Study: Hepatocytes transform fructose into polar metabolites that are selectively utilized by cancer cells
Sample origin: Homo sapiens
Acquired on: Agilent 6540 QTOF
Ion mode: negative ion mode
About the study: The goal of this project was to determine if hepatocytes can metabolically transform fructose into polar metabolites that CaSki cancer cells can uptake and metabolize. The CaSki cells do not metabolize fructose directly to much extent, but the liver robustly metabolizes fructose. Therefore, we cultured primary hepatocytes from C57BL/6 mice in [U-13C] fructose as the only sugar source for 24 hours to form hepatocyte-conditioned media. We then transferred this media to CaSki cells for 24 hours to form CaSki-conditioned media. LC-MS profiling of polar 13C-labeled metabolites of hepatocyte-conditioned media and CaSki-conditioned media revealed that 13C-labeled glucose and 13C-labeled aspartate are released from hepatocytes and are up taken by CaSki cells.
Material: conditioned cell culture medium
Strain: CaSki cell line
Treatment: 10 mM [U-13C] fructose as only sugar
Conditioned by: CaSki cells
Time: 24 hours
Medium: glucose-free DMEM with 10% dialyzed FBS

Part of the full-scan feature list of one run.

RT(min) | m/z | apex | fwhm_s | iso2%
5.41 | 735.589 | 2.5e3 | 26 | -
5.43 | 151.000 | 2.2e3 | 53 | -
5.44 | 134.872 | 1.2e4 | 6 | -
5.44 | 217.034 | 2.1e3 | 10 | -
5.46 | 330.923 | 1.8e4 | 65 | 50
5.48 | 434.898 | 2.6e3 | 24 | 48
5.49 | 246.065 | 4.3e3 | 27 | -
5.51 | 243.066 | 5.1e3 | 16 | -
5.53 | 132.870 | 1.1e4 | 92 | -
5.53 | 136.865 | 4.4e3 | 44 | -
5.53 | 329.926 | 4.3e3 | 66 | -
5.59 | 134.867 | 1.1e4 | 69 | -
5.59 | 134.890 | 6.7e3 | 68 | -
5.68 | 166.863 | 2.8e3 | 78 | -
5.69 | 248.061 | 2.0e3 | 15 | -
5.76 | 99.971 | 2.1e3 | 66 | -
5.78 | 134.871 | 1.0e4 | 14 | -
5.91 | 274.075 | 5.0e3 | 20 | -
5.94 | 276.078 | 2.0e3 | 18 | -
5.96 | 182.837 | 3.6e3 | 70 | -
5.96 | 272.068 | 2.8e3 | 22 | -
5.98 | 271.064 | 3.0e3 | 21 | -
5.98 | 273.076 | 2.4e3 | 12 | -
6.01 | 136.865 | 4.4e3 | 40 | -
6.01 | 168.860 | 2.8e3 | 79 | -
6.04 | 286.916 | 5.3e3 | 36 | -
6.04 | 184.834 | 3.4e3 | 71 | -
6.04 | 288.913 | 2.7e3 | 36 | -
6.06 | 94.926 | 1.7e4 | 66 | -
6.06 | 70.946 | 8.4e3 | 64 | -
6.06 | 209.937 | 4.7e3 | 37 | -
6.06 | 205.078 | 1.9e3 | 40 | -
6.07 | 208.937 | 3.9e4 | 36 | -
6.07 | 92.930 | 2.1e4 | 69 | -
6.07 | 210.935 | 1.7e4 | 35 | -
6.07 | 130.996 | 6.9e3 | 34 | -
6.07 | 72.944 | 5.6e3 | 65 | -
6.07 | 132.953 | 5.0e3 | 65 | -
6.07 | 96.923 | 3.7e3 | 62 | -
6.07 | 136.887 | 2.6e3 | 10 | -
6.09 | 252.945 | 9.7e3 | 62 | 48
6.09 | 251.950 | 2.8e3 | 10 | -
6.09 | 234.933 | 2.5e3 | 44 | -
6.09 | 348.874 | 2.2e3 | 55 | -
6.09 | 132.991 | 1.9e3 | 31 | -
6.11 | 312.912 | 6.2e3 | 44 | 49
6.11 | 246.063 | 5.5e3 | 29 | -
6.11 | 198.957 | 3.0e3 | 44 | -
6.12 | 129.001 | 8.4e3 | 33 | -
6.12 | 220.072 | 2.3e3 | 6 | -
6.12 | 225.032 | 2.0e3 | 14 | -
6.14 | 331.154 | 4.6e3 | 36 | -
6.14 | 128.037 | 4.2e3 | 38 | -
6.14 | 251.949 | 2.6e3 | 59 | -
6.16 | 136.869 | 4.0e3 | 11 | -
6.16 | 274.070 | 2.0e3 | 4 | -
6.17 | 330.160 | 2.9e3 | 34 | -
6.17 | 393.282 | 2.1e3 | 28 | -
6.19 | 189.043 | 2.6e3 | 7 | -
6.24 | 352.016 | 2.6e3 | 21 | -
6.26 | 116.073 | 5.3e4 | 18 | -
6.26 | 152.051 | 2.0e4 | 22 | -
6.26 | 154.049 | 7.5e3 | 21 | -
6.26 | 97.975 | 5.5e3 | 75 | -
6.26 | 735.591 | 2.2e3 | 31 | -
6.26 | 352.013 | 2.1e3 | 20 | -
6.27 | 244.099 | 3.5e3 | 53 | -
6.27 | 217.036 | 3.1e3 | 32 | -
6.29 | 417.185 | 3.0e3 | 32 | -
6.31 | 189.045 | 4.5e3 | 14 | -
6.31 | 288.977 | 2.1e3 | 14 | -
6.32 | 215.036 | 8.3e3 | 32 | -
6.32 | 192.056 | 5.7e3 | 17 | -
6.32 | 187.041 | 4.6e3 | 17 | -
6.32 | 162.079 | 2.4e3 | 30 | -
6.32 | 191.047 | 2.3e3 | 13 | -
6.34 | 52.980 | 3.9e4 | 76 | -
6.34 | 108.903 | 2.6e4 | 62 | -
6.34 | 329.156 | 1.2e4 | 33 | -
6.34 | 190.050 | 3.7e3 | 18 | -
6.34 | 194.054 | 2.0e3 | 13 | -
6.37 | 96.971 | 3.3e5 | 75 | -
6.37 | 98.968 | 1.2e5 | 76 | -
6.39 | 54.977 | 1.6e4 | 76 | -
6.41 | 246.064 | 5.9e3 | 26 | -
6.41 | 112.898 | 5.0e3 | 58 | -
6.41 | 273.100 | 2.9e3 | 18 | -
6.42 | 110.900 | 2.0e4 | 62 | -
6.44 | 685.207 | 1.4e4 | 12 | 21
6.44 | 174.961 | 9.9e3 | 54 | -
6.44 | 187.099 | 6.3e3 | 9 | -
6.44 | 211.935 | 2.1e3 | 36 | -
6.46 | 248.060 | 2.7e3 | 48 | -
6.47 | 139.045 | 1.6e4 | 8 | -
6.47 | 135.032 | 1.1e4 | 9 | -
6.47 | 225.058 | 4.7e3 | 8 | -
6.47 | 138.041 | 3.6e3 | 7 | -
6.49 | 131.047 | 3.0e4 | 6 | -
6.49 | 167.025 | 2.5e4 | 6 | -
6.49 | 226.061 | 2.3e4 | 7 | -
6.49 | 232.068 | 1.4e4 | 8 | -
6.49 | 222.052 | 1.3e4 | 9 | -
6.49 | 262.038 | 1.2e4 | 7 | -
6.49 | 169.023 | 9.6e3 | 6 | -
6.49 | 154.088 | 9.3e3 | 8 | -
6.49 | 289.054 | 8.7e3 | 10 | -
6.49 | 264.036 | 5.1e3 | 6 | -
6.49 | 266.053 | 4.2e3 | 7 | -
6.49 | 258.025 | 3.4e3 | 6 | -
6.49 | 136.035 | 3.2e3 | 11 | -
6.49 | 327.030 | 2.3e3 | 9 | -
6.51 | 173.059 | 2.0e5 | 6 | 2
6.51 | 209.036 | 7.8e4 | 6 | 33
6.51 | 325.027 | 5.7e3 | 11 | 36
6.51 | 155.048 | 3.4e3 | 7 | -
6.51 | 132.044 | 3.3e3 | 5 | -
6.51 | 197.043 | 3.3e3 | 5 | -
6.51 | 88.042 | 3.2e3 | 8 | -
6.51 | 288.058 | 3.0e3 | 12 | -
6.56 | 134.926 | 9.9e3 | 13 | -
6.56 | 90.936 | 7.8e3 | 12 | -
6.56 | 169.835 | 2.0e3 | 13 | -
6.59 | 114.057 | 9.1e3 | 11 | -
6.64 | 118.959 | 5.0e3 | 26 | -
6.66 | 160.953 | 2.5e4 | 28 | -
6.66 | 198.908 | 4.6e3 | 17 | -
6.66 | 182.933 | 4.4e3 | 20 | -
6.66 | 162.953 | 2.8e3 | 33 | -
6.67 | 116.961 | 4.3e4 | 32 | -
6.69 | 123.903 | 4.0e3 | 93 | -
6.74 | 125.901 | 3.5e3 | 78 | -
6.76 | 346.874 | 7.1e3 | 54 | 84
6.81 | 573.120 | 5.8e3 | 14 | 18
6.84 | 182.989 | 2.1e3 | 84 | -
6.86 | 238.982 | 2.2e3 | 51 | -
6.89 | 100.005 | 1.1e4 | 93 | -
6.89 | 286.090 | 5.8e3 | 63 | -
6.96 | 225.056 | 4.7e3 | 30 | -
6.97 | 222.052 | 1.8e4 | 29 | -
6.99 | 221.056 | 9.1e5 | 28 | -
6.99 | 344.985 | 3.1e3 | 8 | -
7.01 | 223.053 | 3.0e5 | 28 | -
7.01 | 220.052 | 4.4e4 | 28 | -
7.01 | 267.026 | 9.2e3 | 32 | -
7.01 | 129.993 | 4.2e3 | 32 | -
7.01 | 298.066 | 2.5e3 | 10 | -
7.02 | 142.016 | 5.7e3 | 49 | -
7.02 | 192.002 | 5.3e3 | 23 | -
7.04 | 157.038 | 1.1e4 | 15 | -
7.04 | 187.083 | 1.0e4 | 25 | -
7.04 | 285.044 | 7.4e3 | 24 | -
7.04 | 117.038 | 4.5e3 | 34 | -
7.04 | 94.040 | 4.1e3 | 27 | -
7.04 | 148.053 | 4.0e3 | 24 | -
7.04 | 565.234 | 3.1e3 | 30 | -
7.04 | 205.021 | 2.5e3 | 30 | -
7.06 | 74.024 | 7.3e4 | 25 | -
7.06 | 90.020 | 1.4e4 | 25 | -
7.06 | 166.062 | 1.0e4 | 39 | -
7.06 | 110.046 | 8.6e3 | 24 | -
7.06 | 409.119 | 8.4e3 | 22 | -
7.06 | 355.185 | 4.2e3 | 38 | -
7.06 | 281.076 | 3.2e3 | 27 | -
7.06 | 316.082 | 2.2e3 | 18 | -
7.07 | 149.057 | 7.3e4 | 25 | -
7.07 | 371.163 | 4.7e4 | 20 | -
7.07 | 207.061 | 5.7e3 | 31 | -
7.07 | 122.046 | 2.8e3 | 21 | -
7.07 | 393.146 | 2.2e3 | 20 | -
7.07 | 314.121 | 2.0e3 | 40 | -
7.09 | 185.079 | 7.8e5 | 24 | -
7.09 | 92.035 | 5.7e5 | 25 | -
7.09 | 118.042 | 7.7e4 | 25 | -
7.09 | 61.020 | 5.4e4 | 25 | -
7.09 | 136.053 | 3.6e4 | 25 | -
7.09 | 91.032 | 1.5e4 | 24 | -
7.09 | 158.036 | 9.6e3 | 30 | -
7.09 | 370.160 | 5.2e3 | 21 | -
7.09 | 131.046 | 4.9e3 | 26 | -
7.09 | 247.073 | 2.4e3 | 27 | -
7.11 | 167.068 | 1.5e5 | 25 | -
7.11 | 123.050 | 6.0e4 | 24 | -
7.11 | 105.039 | 4.4e4 | 25 | -
7.11 | 248.074 | 3.8e4 | 32 | -
7.11 | 184.075 | 3.7e4 | 25 | -
7.11 | 173.999 | 9.6e3 | 19 | -
7.11 | 219.049 | 2.1e3 | 6 | -
7.11 | 135.047 | 2.0e3 | 29 | -
7.12 | 154.064 | 3.4e4 | 24 | -
7.12 | 61.988 | 2.1e4 | 32 | -
7.12 | 479.264 | 6.8e3 | 33 | -
7.12 | 377.149 | 5.9e3 | 30 | -
7.14 | 378.151 | 5.8e4 | 32 | -
7.14 | 183.071 | 2.1e3 | 24 | -
7.14 | 104.036 | 2.0e3 | 28 | -
7.16 | 381.154 | 5.2e3 | 31 | -
7.16 | 73.019 | 2.7e3 | 32 | -
7.16 | 413.122 | 2.5e3 | 28 | -
7.16 | 348.163 | 2.3e3 | 32 | -
7.19 | 379.149 | 1.7e5 | 31 | -
7.19 | 388.135 | 2.8e3 | 8 | -
7.21 | 366.154 | 5.1e5 | 14 | 2
7.21 | 365.150 | 2.4e4 | 14 | -
7.21 | 404.111 | 7.5e3 | 13 | -
7.21 | 399.104 | 2.7e3 | 11 | -
7.21 | 388.139 | 2.3e3 | 12 | -
7.22 | 180.069 | 8.5e4 | 12 | 1
7.22 | 573.121 | 3.7e3 | 16 | 21
7.22 | 399.099 | 2.8e3 | 11 | -
7.22 | 398.999 | 2.0e3 | 36 | -
7.24 | 218.028 | 5.9e3 | 10 | -
7.24 | 380.155 | 3.6e3 | 26 | -
7.26 | 328.102 | 7.2e3 | 47 | -
7.32 | 192.001 | 2.9e3 | 6 | -
7.32 | 165.025 | 2.5e3 | 17 | -
7.36 | 245.045 | 8.1e3 | 11 | -
7.36 | 250.065 | 3.3e3 | 12 | -
7.37 | 251.066 | 1.8e4 | 12 | -
7.37 | 289.054 | 2.7e3 | 35 | -
7.41 | 162.952 | 2.5e3 | 70 | -
7.51 | 182.934 | 4.8e3 | 62 | -
7.52 | 198.064 | 7.0e3 | 11 | -
7.52 | 198.908 | 4.5e3 | 52 | -
7.52 | 56.996 | 3.8e3 | 150 | -
7.54 | 201.074 | 8.2e3 | 13 | -
7.54 | 195.053 | 6.5e3 | 12 | -
7.54 | 72.970 | 3.1e3 | 61 | -
7.56 | 200.070 | 2.0e3 | 14 | -
7.57 | 199.067 | 1.9e3 | 13 | -
7.69 | 381.166 | 5.5e3 | 14 | -
7.69 | 380.166 | 2.0e3 | 19 | -
7.71 | 144.978 | 7.3e3 | 123 | -
7.71 | 381.163 | 5.3e3 | 11 | -
7.74 | 187.094 | 1.9e4 | 12 | -
7.74 | 225.065 | 2.1e3 | 13 | -
7.79 | 350.126 | 2.3e3 | 13 | -
7.82 | 100.987 | 1.9e4 | 182 | -
7.86 | 170.059 | 1.5e4 | 11 | -
8.11 | 76.971 | 3.0e3 | 305 | -
8.19 | 295.046 | 2.5e4 | 12 | 13
8.19 | 339.907 | 6.7e3 | 291 | -
8.41 | 337.909 | 1.3e4 | 294 | -
8.46 | 304.138 | 1.5e4 | 15 | -
8.47 | 275.068 | 3.8e3 | 13 | -
8.47 | 294.988 | 3.1e3 | 18 | -
8.47 | 238.981 | 2.3e3 | 55 | -
8.49 | 259.094 | 8.3e3 | 11 | -
8.51 | 118.052 | 1.4e5 | 11 | 1
8.51 | 74.025 | 5.5e3 | 10 | -
8.51 | 298.117 | 3.6e3 | 15 | -
8.51 | 292.019 | 3.4e3 | 12 | -
8.51 | 237.118 | 2.1e3 | 6 | -
8.54 | 124.009 | 5.4e3 | 10 | -
8.59 | 328.118 | 2.6e3 | 12 | -
8.67 | 204.037 | 2.7e3 | 16 | -
8.82 | 91.051 | 2.4e3 | 11 | -
8.82 | 130.065 | 2.0e3 | 12 | -
8.84 | 191.021 | 2.7e3 | 10 | -
8.89 | 172.962 | 2.7e3 | 29 | -
8.97 | 154.064 | 3.0e4 | 20 | -
8.97 | 217.063 | 2.0e3 | 25 | -
8.99 | 309.135 | 2.8e3 | 15 | -
9.01 | 318.099 | 1.2e4 | 10 | 4
9.01 | 321.109 | 2.5e3 | 10 | -
9.02 | 171.008 | 3.9e3 | 11 | -
9.04 | 60.993 | 2.1e3 | 9 | -
9.07 | 163.054 | 5.2e3 | 10 | 42
9.09 | 161.047 | 9.6e3 | 10 | -
9.12 | 306.080 | 6.3e3 | 11 | 23
9.19 | 267.016 | 2.8e3 | 10 | -
9.19 | 142.016 | 2.1e3 | 37 | -
9.22 | 146.048 | 8.1e4 | 10 | 27
9.22 | 149.058 | 9.2e3 | 10 | -
9.22 | 150.059 | 6.6e3 | 11 | -
9.22 | 151.063 | 2.4e3 | 10 | -
9.24 | 452.099 | 1.3e4 | 10 | 12
9.27 | 188.059 | 6.1e3 | 9 | -
9.27 | 190.065 | 2.0e3 | 10 | -
9.31 | 173.059 | 2.0e4 | 10 | 7
9.34 | 131.048 | 2.9e3 | 11 | -
9.36 | 265.086 | 4.1e3 | 11 | -
9.44 | 172.963 | 2.5e3 | 23 | -
9.47 | 174.037 | 2.1e3 | 4 | -
9.49 | 172.028 | 4.6e3 | 14 | -
9.49 | 132.032 | 3.1e3 | 9 | -
9.49 | 159.032 | 2.0e3 | 12 | -
9.51 | 230.998 | 2.8e3 | 13 | -
9.54 | 147.031 | 4.7e3 | 25 | -
9.56 | 160.063 | 2.0e3 | 9 | -
9.61 | 363.987 | 3.4e3 | 19 | 34
9.61 | 129.021 | 2.5e3 | 11 | -
9.61 | 176.049 | 2.1e3 | 11 | -
9.62 | 174.043 | 7.4e3 | 9 | -
9.64 | 366.997 | 3.3e3 | 21 | -
9.67 | 192.025 | 1.6e4 | 14 | -
9.67 | 249.978 | 4.1e3 | 198 | -
9.67 | 104.037 | 2.6e3 | 11 | -
9.69 | 190.021 | 1.0e5 | 14 | -
9.69 | 193.031 | 9.8e4 | 14 | 6
9.69 | 112.042 | 5.4e4 | 14 | 11
9.69 | 115.052 | 5.1e4 | 14 | -
9.69 | 381.047 | 7.8e3 | 11 | -
9.69 | 149.040 | 3.0e3 | 16 | -
9.69 | 383.052 | 2.6e3 | 11 | -
9.69 | 107.046 | 1.9e3 | 11 | -
9.71 | 384.057 | 1.4e4 | 11 | 24
9.71 | 387.067 | 7.2e3 | 11 | -
9.71 | 146.030 | 3.7e3 | 10 | -
9.72 | 238.982 | 3.4e3 | 83 | -
9.74 | 560.879 | 4.5e3 | 272 | -
9.77 | 759.187 | 3.7e3 | 10 | 39
9.82 | 181.047 | 2.2e3 | 9 | -
9.84 | 178.038 | 4.7e3 | 10 | -
9.86 | 175.028 | 4.4e3 | 6 | -
9.87 | 161.044 | 1.9e3 | 10 | -
9.96 | 174.043 | 1.9e4 | 10 | -
9.96 | 88.989 | 4.8e3 | 20 | -
9.96 | 103.005 | 4.6e3 | 16 | -
9.97 | 117.020 | 9.4e3 | 10 | -
9.97 | 166.017 | 2.7e3 | 10 | -
9.97 | 119.027 | 2.2e3 | 8 | -
10.02 | 174.090 | 1.9e4 | 9 | -
10.14 | 324.980 | 2.0e3 | 246 | -
10.16 | 145.016 | 3.9e5 | 11 | 30
10.16 | 101.025 | 5.1e4 | 11 | -
10.16 | 148.026 | 3.9e4 | 11 | -
10.16 | 149.030 | 2.5e4 | 11 | -
10.16 | 150.030 | 1.2e4 | 12 | -
10.16 | 104.035 | 5.1e3 | 11 | -
10.16 | 344.983 | 5.1e3 | 154 | -
10.17 | 102.029 | 1.4e4 | 10 | -
10.17 | 103.034 | 9.2e3 | 14 | -
10.22 | 239.018 | 1.2e4 | 5 | -
10.31 | 166.057 | 2.6e3 | 96 | -
10.34 | 481.111 | 3.7e3 | 10 | -
10.36 | 116.971 | 2.2e3 | 10 | -
10.42 | 288.973 | 3.5e3 | 15 | -
10.42 | 194.993 | 2.4e3 | 70 | -
10.49 | 144.979 | 3.3e3 | 82 | -
10.51 | 333.063 | 8.7e3 | 8 | -
10.52 | 116.975 | 2.3e3 | 11 | -
10.57 | 179.058 | 6.2e3 | 10 | -
10.59 | 321.068 | 2.6e3 | 7 | -
10.59 | 236.992 | 2.6e3 | 15 | -
10.61 | 115.005 | 3.7e3 | 9 | -
10.61 | 262.006 | 3.4e3 | 13 | -
10.61 | 137.030 | 2.4e3 | 8 | -
10.62 | 133.016 | 1.1e5 | 9 | 15
10.62 | 136.026 | 1.1e4 | 9 | -
10.64 | 562.878 | 2.3e3 | 229 | -
10.71 | 103.004 | 3.1e3 | 48 | -
10.71 | 216.985 | 2.7e3 | 16 | -
10.74 | 152.989 | 2.1e3 | 10 | -
10.76 | 252.937 | 2.3e3 | 45 | -
10.81 | 163.027 | 2.6e3 | 53 | -
10.81 | 324.980 | 2.2e3 | 73 | -
10.92 | 294.987 | 4.0e3 | 326 | -
10.92 | 98.966 | 2.0e3 | 40 | -
11.02 | 116.978 | 2.8e3 | 31 | -
11.09 | 274.929 | 1.9e3 | 18 | -
11.17 | 338.974 | 2.2e3 | 66 | -
11.17 | 274.923 | 2.0e3 | 9 | -
11.27 | 188.985 | 6.3e3 | 243 | -
11.29 | 601.051 | 2.4e3 | 9 | -
11.31 | 425.084 | 1.3e4 | 9 | 27
11.36 | 191.022 | 3.8e4 | 78 | -
11.36 | 440.137 | 1.3e4 | 10 | -
11.37 | 616.102 | 4.1e3 | 11 | -
11.37 | 538.106 | 2.4e3 | 10 | 24
11.39 | 219.565 | 3.9e3 | 10 | -
11.41 | 238.981 | 4.3e3 | 442 | -
11.41 | 192.026 | 3.4e3 | 58 | -
11.46 | 120.996 | 2.1e3 | 63 | -
11.57 | 88.989 | 1.2e4 | 42 | -
11.64 | 138.984 | 7.7e3 | 36 | -
11.66 | 288.986 | 7.5e3 | 98 | -
11.76 | 154.969 | 2.4e3 | 46 | -
11.77 | 350.924 | 1.7e5 | 30 | 3
11.77 | 526.889 | 4.1e4 | 40 | -
11.77 | 878.820 | 3.9e3 | 26 | 8
11.77 | 86.976 | 2.2e3 | 13 | -
11.79 | 174.959 | 5.6e5 | 31 | 1
11.79 | 194.930 | 3.3e5 | 15 | 10
11.79 | 272.928 | 2.0e5 | 20 | 6
11.79 | 96.961 | 1.5e5 | 9 | -
11.79 | 448.892 | 3.8e4 | 16 | 9
11.79 | 156.948 | 9.4e3 | 21 | -
11.79 | 98.959 | 8.0e3 | 10 | -
11.79 | 611.150 | 3.5e3 | 9 | 43
11.79 | 412.839 | 3.4e3 | 20 | -
11.79 | 392.880 | 3.1e3 | 22 | -
11.79 | 234.927 | 3.1e3 | 24 | -
11.79 | 624.858 | 2.8e3 | 9 | -
11.79 | 370.895 | 2.3e3 | 10 | -
11.79 | 550.840 | 2.2e3 | 20 | -
11.79 | 1230.750 | 2.0e3 | 16 | -
11.79 | 252.940 | 2.0e3 | 52 | -
11.81 | 1054.786 | 3.3e3 | 14 | 13
11.81 | 176.919 | 2.4e3 | 7 | -
11.81 | 528.892 | 1.9e3 | 46 | -
